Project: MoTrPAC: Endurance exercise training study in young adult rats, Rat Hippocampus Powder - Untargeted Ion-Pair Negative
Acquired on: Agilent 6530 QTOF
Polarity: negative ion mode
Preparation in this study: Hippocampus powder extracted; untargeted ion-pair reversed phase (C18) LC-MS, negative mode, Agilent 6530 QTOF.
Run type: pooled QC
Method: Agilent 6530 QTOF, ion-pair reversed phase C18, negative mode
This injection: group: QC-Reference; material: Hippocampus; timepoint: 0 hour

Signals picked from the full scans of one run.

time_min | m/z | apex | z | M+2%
1.16 | 854.995 | 1.8e4 | 1 | -
1.16 | 1183.004 | 1.0e4 | 1 | -
1.16 | 1003.024 | 9.0e3 | 1 | -
1.16 | 1085.025 | 7.2e3 | - | -
1.16 | 634.987 | 4.8e3 | - | -
1.16 | 1136.982 | 3.9e3 | - | -
1.16 | 677.034 | 3.6e3 | - | -
1.16 | 1133.956 | 3.4e3 | - | -
1.16 | 783.016 | 3.4e3 | - | -
1.16 | 1150.985 | 2.9e3 | - | -
1.16 | 1148.925 | 2.9e3 | - | -
1.18 | 772.993 | 2.2e4 | - | -
1.18 | 690.992 | 1.8e4 | - | -
1.18 | 757.019 | 1.5e4 | 1 | -
1.18 | 839.021 | 1.4e4 | - | -
1.18 | 593.016 | 1.2e4 | - | -
1.18 | 511.014 | 7.2e3 | - | -
1.18 | 804.941 | 6.1e3 | - | -
1.18 | 1054.984 | 3.3e3 | - | -
1.18 | 1070.970 | 2.9e3 | - | -
1.18 | 1062.991 | 2.8e3 | - | -
1.18 | 1028.944 | 2.5e3 | - | -
1.23 | 145.062 | 5.2e3 | - | -
1.23 | 316.117 | 2.9e3 | - | -
1.25 | 638.213 | 1.1e4 | - | -
1.25 | 402.165 | 9.3e3 | 1 | -
1.25 | 778.138 | 3.2e3 | - | -
1.26 | 381.111 | 3.1e4 | 1 | 6
1.26 | 631.140 | 2.4e4 | 1 | 17
1.26 | 756.155 | 1.8e4 | 1 | 22
1.26 | 881.168 | 1.5e4 | 1 | 27
1.26 | 763.227 | 1.3e4 | 1 | 14
1.26 | 1006.183 | 9.7e3 | 1 | 33
1.26 | 888.242 | 8.9e3 | 1 | 24
1.26 | 749.081 | 8.8e3 | 1 | -
1.26 | 874.097 | 8.4e3 | - | -
1.26 | 1131.198 | 8.3e3 | 1 | 46
1.26 | 624.066 | 8.1e3 | - | -
1.26 | 1013.256 | 6.8e3 | 1 | 25
1.26 | 1138.271 | 4.7e3 | 1 | -
